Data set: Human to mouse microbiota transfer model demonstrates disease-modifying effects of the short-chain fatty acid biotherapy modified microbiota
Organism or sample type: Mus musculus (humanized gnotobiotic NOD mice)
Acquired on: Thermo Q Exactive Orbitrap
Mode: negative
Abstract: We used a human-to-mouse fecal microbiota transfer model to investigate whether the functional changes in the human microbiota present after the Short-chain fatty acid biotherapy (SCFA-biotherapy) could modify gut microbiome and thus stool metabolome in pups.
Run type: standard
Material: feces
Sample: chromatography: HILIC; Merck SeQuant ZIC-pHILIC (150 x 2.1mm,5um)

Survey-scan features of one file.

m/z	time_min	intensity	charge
402.8390	21.21	3.0e4	-
424.8002	21.23	5.9e4	-
383.8537	21.23	4.0e4	-
292.8559	21.26	7.4e4	-
601.7334	21.28	3.6e4	-
664.7118	21.28	3.1e4	-
512.7820	21.29	6.0e4	-
383.8287	21.29	3.1e4	-
529.7671	21.31	4.3e4	-
598.7280	21.31	3.1e4	-
245.9007	21.32	4.4e4	-
338.8361	21.32	4.3e4	-
571.7510	21.32	4.0e4	-
498.7768	21.32	4.0e4	-
262.8877	21.32	3.7e4	-
604.7400	21.32	3.5e4	-
320.8489	21.34	5.2e4	-
506.7648	21.36	3.8e4	-
250.8795	21.37	7.9e4	-
477.7836	21.37	4.4e4	-
644.7147	21.37	3.5e4	-
400.8403	21.39	6.5e4	-
143.9155	21.39	5.1e4	-
348.8559	21.39	4.7e4	-
629.7128	21.39	3.6e4	-
370.8227	21.39	3.6e4	-
549.7513	21.40	3.1e4	-
461.8120	21.42	6.7e4	-
541.7619	21.42	4.7e4	-
414.8033	21.42	4.4e4	-
526.7576	21.42	3.7e4	-
345.8470	21.44	5.6e4	-
389.8465	21.44	3.6e4	-
592.7410	21.44	3.3e4	-
290.8940	21.45	3.0e4	-
303.8613	21.47	9.1e4	-
544.7699	21.47	4.1e4	-
650.7121	21.47	4.0e4	-
561.7568	21.47	4.0e4	-
373.8306	21.48	6.5e4	-
363.8341	21.48	6.0e4	-
380.8476	21.48	5.7e4	-
295.8747	21.48	4.6e4	-
501.7847	21.48	4.0e4	-
568.7422	21.48	3.7e4	-
728.6881	21.48	3.3e4	-
640.7132	21.48	3.0e4	-
630.7126	21.48	3.0e4	-
520.7685	21.52	3.8e4	-
632.7201	21.52	3.8e4	-
562.7569	21.52	3.4e4	-
297.8859	21.53	1.2e5	-
353.8342	21.53	7.2e4	-
572.7522	21.53	5.2e4	-
312.8600	21.53	5.1e4	-
510.7725	21.53	5.0e4	-
570.7442	21.53	3.7e4	-
559.7465	21.53	3.5e4	-
634.7264	21.53	3.5e4	-
278.8642	21.53	3.4e4	-
564.7644	21.53	3.1e4	-
724.6831	21.53	3.0e4	-
327.8628	21.55	1.4e5	-
346.8462	21.55	1.2e5	-
280.9060	21.55	1.1e5	-
417.8118	21.55	4.6e4	-
569.7446	21.55	3.4e4	-
407.8161	21.55	3.3e4	-
540.7602	21.55	3.2e4	-
662.7034	21.55	3.0e4	-
293.8650	21.57	8.8e4	-
304.8607	21.57	5.4e4	-
591.7365	21.57	4.6e4	-
576.7321	21.57	3.2e4	-
554.7664	21.57	3.0e4	-
260.8803	21.58	1.0e5	-
505.7656	21.58	3.8e4	-
90.9651	21.58	3.6e4	-
448.8029	21.58	3.5e4	-
502.7860	21.58	3.4e4	-
282.8981	21.58	3.1e4	-
646.7161	21.58	3.1e4	-
136.8916	21.60	1.1e5	-
114.9339	21.60	8.9e4	-
196.9030	21.60	5.3e4	-
624.7294	21.60	3.4e4	-
629.7126	21.60	3.0e4	-
428.8266	21.61	1.4e5	-
286.8947	21.61	8.2e4	-
496.7686	21.61	3.9e4	-
486.8096	21.61	3.5e4	-
177.9030	21.61	3.5e4	-
386.8366	21.61	3.4e4	-
348.3597	21.61	3.3e4	-
550.7607	21.63	4.4e4	-
516.7623	21.63	3.3e4	-
622.7262	21.63	3.3e4	-
464.8193	21.63	3.3e4	-
756.6653	21.63	3.1e4	-
664.7104	21.63	3.0e4	-
195.9056	21.65	1.5e5	-
491.7891	21.65	5.7e4	-
399.8287	21.65	5.4e4	-
548.7497	21.65	4.0e4	-
357.8422	21.65	3.9e4	-
518.7696	21.65	3.7e4	-
672.7000	21.65	3.3e4	-
704.6866	21.65	3.3e4	-
471.8067	21.65	3.3e4	-
118.9268	21.66	5.8e4	-
483.8007	21.66	5.7e4	-
274.8814	21.66	4.5e4	-
532.7710	21.66	4.3e4	-
536.7810	21.66	4.1e4	-
319.8745	21.66	3.9e4	-
328.3638	21.66	3.6e4	-
142.9630	21.66	3.5e4	-
590.7357	21.66	3.1e4	-
614.7376	21.68	3.8e4	-
358.8564	21.70	1.4e5	-
500.7850	21.70	5.0e4	-
503.7954	21.70	4.5e4	-
412.8482	21.70	4.2e4	-
135.8946	21.70	3.7e4	-
603.7395	21.70	3.5e4	-
339.8705	21.70	3.4e4	-
253.9017	21.70	3.2e4	-
602.7326	21.70	3.0e4	-
227.9157	21.71	1.0e5	-
396.8235	21.71	5.6e4	-
580.7395	21.71	4.6e4	-
403.8078	21.71	4.3e4	-
141.9663	21.71	3.9e4	-
90.9767	21.71	3.3e4	-
439.8154	21.71	3.1e4	-
465.7887	21.71	3.0e4	-
458.8036	21.73	8.4e4	-
530.7655	21.73	6.0e4	-
300.8531	21.73	4.1e4	-
414.8453	21.73	3.2e4	-
94.9927	21.73	3.1e4	-
203.9289	21.74	3.8e4	-
611.7281	21.74	3.7e4	-
686.6993	21.74	3.4e4	-
582.7459	21.74	3.1e4	-
562.7547	21.76	4.9e4	-
519.7704	21.76	4.4e4	-
485.7723	21.76	3.0e4	-
462.8057	21.78	3.7e4	-
370.8226	21.78	3.3e4	-
453.8251	21.79	5.6e4	-
583.7478	21.79	4.0e4	-
620.7205	21.82	3.3e4	-
313.8609	21.84	7.5e4	-
377.8359	21.84	7.2e4	-
272.8864	21.84	6.7e4	-
447.8055	21.84	5.4e4	-
630.7142	21.84	4.8e4	-
650.7081	21.84	3.2e4	-
486.7788	21.84	3.1e4	-
385.8239	21.86	8.6e4	-
444.7980	21.86	8.1e4	-
553.7676	21.86	4.1e4	-
413.8075	21.86	3.8e4	-
90.9613	21.86	3.4e4	-
554.7675	21.86	3.2e4	-
404.8068	21.87	4.7e4	-
146.9659	21.87	3.1e4	-
459.7998	21.89	5.9e4	-
612.7299	21.89	4.6e4	-
548.7506	21.89	3.7e4	-
360.8247	21.89	3.4e4	-
367.8562	21.89	3.0e4	-
529.7669	21.92	3.4e4	-
604.7377	21.94	3.5e4	-
286.3797	21.94	3.2e4	-
236.4060	21.94	3.1e4	-
295.3780	21.95	3.1e4	-
634.7253	21.95	3.0e4	-
90.9649	21.95	3.0e4	-
572.7521	21.97	4.3e4	-
437.8080	21.97	3.5e4	-
586.7554	21.97	3.3e4	-
636.7290	21.97	3.1e4	-
526.7562	21.99	3.9e4	-
253.9025	22.00	3.0e4	-
310.8525	22.02	4.2e4	-
544.7695	22.05	3.2e4	-
487.7814	22.05	3.1e4	-
549.7497	22.05	3.1e4	-
538.7535	22.07	3.9e4	-
395.8208	22.07	3.2e4	-
445.7956	22.08	3.3e4	-
608.7224	22.08	3.0e4	-
487.3057	22.10	1.3e5	-
594.7450	22.11	4.7e4	-
378.8298	22.11	4.6e4	-
650.7040	22.11	3.6e4	-
439.8150	22.11	3.5e4	-
414.8028	22.11	3.5e4	-
412.8481	22.11	3.0e4	-
281.8714	22.13	4.3e4	-
94.9923	22.15	4.4e4	-
354.8345	22.15	3.5e4	-
317.8822	22.15	3.2e4	-
512.7818	22.16	3.7e4	-
90.9806	22.18	4.0e4	-
339.3604	22.18	3.7e4	-
520.7667	22.20	3.0e4	-
488.3083	22.21	3.5e4	-
558.7485	22.21	3.0e4	-
515.3271	22.21	3.0e4	-
413.8078	22.23	3.9e4	-
434.7999	22.23	3.5e4	-
696.6942	22.23	3.5e4	-
590.7350	22.24	3.0e4	-
544.7697	22.26	3.6e4	-
90.9610	22.26	3.6e4	-
579.7409	22.26	3.1e4	-
94.9926	22.28	4.0e4	-
90.9822	22.28	3.7e4	-
446.7921	22.31	5.5e4	-
489.3035	22.31	5.0e4	-
614.7376	22.33	3.5e4	-
472.8054	22.34	3.7e4	-
483.8000	22.34	3.3e4	-
328.8618	22.34	3.2e4	-
210.9316	22.34	3.0e4	-
611.7286	22.36	3.4e4	-
630.7134	22.37	4.0e4	-
90.9770	22.37	3.5e4	-
314.8571	22.41	4.0e4	-
674.7031	22.41	3.4e4	-
417.8119	22.41	3.4e4	-
381.8184	22.42	3.5e4	-
527.7578	22.42	3.0e4	-
718.6883	22.42	3.0e4	-
386.8358	22.47	3.7e4	-
418.8240	22.47	3.2e4	-
449.8020	22.49	4.5e4	-
588.7284	22.50	4.0e4	-
278.8640	22.50	3.6e4	-
90.9650	22.50	3.3e4	-
672.6998	22.52	3.4e4	-
487.7814	22.52	3.3e4	-
502.7859	22.52	3.2e4	-
348.3596	22.52	3.2e4	-
653.7149	22.54	3.0e4	-
192.9196	22.59	5.4e4	-
274.8817	22.60	4.2e4	-
506.7639	22.60	3.1e4	-
612.7298	22.60	3.1e4	-
467.7864	22.62	3.4e4	-
551.7585	22.63	3.4e4	-
94.9927	22.70	4.9e4	-
553.7674	22.72	3.4e4	-
512.7819	22.72	3.1e4	-
583.7473	22.75	3.6e4	-
610.7221	22.75	3.4e4	-
564.7666	22.75	3.1e4	-
90.9770	22.77	3.3e4	-
552.7569	22.81	3.6e4	-
401.8386	22.83	3.3e4	-
367.8381	22.83	3.1e4	-
526.7575	22.85	3.1e4	-
370.8226	22.86	3.2e4	-
591.7364	22.90	3.3e4	-
652.7066	22.90	3.0e4	-
90.9812	22.91	3.7e4	-
311.8489	22.91	3.4e4	-
94.9927	22.96	5.8e4	-
317.8822	22.98	4.0e4	-
548.7505	22.98	3.0e4	-
558.7492	23.03	3.1e4	-
384.8256	23.03	3.0e4	-
433.8271	23.04	3.7e4	-
611.7289	23.06	3.1e4	-
437.8079	23.16	3.5e4	-
529.7681	23.16	3.2e4	-
641.7098	23.16	3.0e4	-
672.7006	23.17	3.0e4	-
254.9261	23.19	4.9e4	-
364.8288	23.19	4.3e4	-
479.7938	23.19	3.6e4	-
90.9613	23.22	5.1e4	-
90.9821	23.22	4.1e4	-
519.7704	23.22	3.5e4	-
522.7774	23.22	3.4e4	-
90.9767	23.27	3.0e4	-
265.8969	23.29	3.3e4	-
348.8565	23.32	3.2e4	-
136.0516	23.35	6.0e4	-
156.9082	23.37	5.0e4	-
656.7189	23.38	3.0e4	-
203.9288	23.40	3.2e4	-
588.7277	23.40	3.2e4	-
90.9652	23.43	3.2e4	-
518.7689	23.43	3.0e4	-
558.7487	23.53	3.4e4	-
472.8052	23.55	3.4e4	-
341.8435	23.58	3.8e4	-
94.9927	23.60	7.5e4	-
632.7184	23.61	3.0e4	-
650.7085	23.63	3.3e4	-
630.7161	23.68	3.7e4	-
398.8279	23.68	3.6e4	-
522.7790	23.68	3.3e4	-
580.7405	23.69	3.2e4	-
550.7613	23.76	3.6e4	-
562.7543	23.78	3.4e4	-
583.7477	23.78	3.2e4	-
361.8388	23.81	3.8e4	-
369.8495	23.82	3.2e4	-
94.9927	23.84	7.5e4	-
526.7567	23.86	3.2e4	-
591.7362	23.87	3.8e4	-
90.9800	23.87	3.6e4	-
448.8032	23.87	3.1e4	-
544.7690	23.91	3.3e4	-
552.7566	23.92	3.2e4	-
90.9768	23.92	3.1e4	-
505.7668	23.94	3.1e4	-
622.7261	23.96	3.0e4	-
94.9927	23.99	8.8e4	-
561.7564	23.99	3.3e4	-
403.8083	24.05	3.2e4	-
395.8208	24.05	3.2e4	-
274.8818	24.07	3.6e4	-
185.1055	24.07	3.1e4	-
398.8289	24.08	3.7e4	-
90.9612	24.10	4.1e4	-
580.7381	24.10	3.2e4	-
434.8001	24.12	3.7e4	-
455.7938	24.15	5.3e4	-
96.9773	24.20	9.3e4	-
483.8001	24.20	3.3e4	-
562.7527	24.20	3.1e4	-
90.9651	24.22	3.4e4	-
583.7477	24.23	3.3e4	-
389.8475	24.25	3.2e4	-
90.9808	24.30	3.2e4	-
132.0566	24.35	3.0e4	-
359.8513	24.39	3.0e4	-
448.8045	24.41	3.1e4	-
157.0507	24.43	3.0e4	-
138.9143	24.44	6.4e4	-
572.7527	24.48	3.5e4	-
588.7275	24.51	3.1e4	-
94.9927	24.54	1.0e5	-
152.9268	24.59	6.4e4	-
90.9769	24.62	3.1e4	-
650.7083	24.62	3.0e4	-
90.9608	24.64	3.9e4	-
90.9805	24.66	3.9e4	-
348.8569	24.74	3.2e4	-
193.0727	24.77	3.0e4	-
240.8821	24.83	3.1e4	-
90.9771	24.83	3.0e4	-
90.9613	24.88	5.0e4	-
163.0623	24.95	4.2e4	-
396.8213	25.05	5.0e4	-
440.8174	25.06	3.4e4	-
90.9768	25.13	3.8e4	-
558.7487	25.16	4.0e4	-
186.9205	25.18	3.6e4	-
600.7309	25.19	3.4e4	-
604.7382	25.19	3.0e4	-
90.9653	25.26	3.4e4	-
594.7421	25.27	3.3e4	-
90.9610	25.32	3.8e4	-
94.9928	25.34	1.1e5	-
439.8150	25.34	3.0e4	-
316.8681	25.34	3.0e4	-
435.7974	25.39	5.4e4	-
203.9288	25.40	3.3e4	-
157.9465	25.40	3.3e4	-
498.7761	25.42	3.3e4	-
402.8115	25.44	4.6e4	-
349.8551	25.52	3.0e4	-
312.8595	25.55	4.4e4	-
229.8874	25.55	4.3e4	-
90.9652	25.57	3.2e4	-
90.9787	25.58	3.9e4	-
423.8044	25.61	3.0e4	-
608.7204	25.63	3.4e4	-
538.7538	25.66	5.0e4	-
622.7234	25.66	4.1e4	-
453.8238	25.66	3.2e4	-
204.9321	25.68	7.3e4	-
591.7363	25.68	3.0e4	-
600.7329	25.71	3.4e4	1
203.9287	25.71	3.1e4	-
569.7460	25.71	3.1e4	-
249.8834	25.73	1.2e5	-
403.8080	25.73	3.6e4	-
348.8564	25.73	3.2e4	-
583.7477	25.78	3.2e4	-
149.9625	25.79	4.1e4	-
168.9609	25.81	3.4e4	-
214.9340	25.84	5.5e4	-
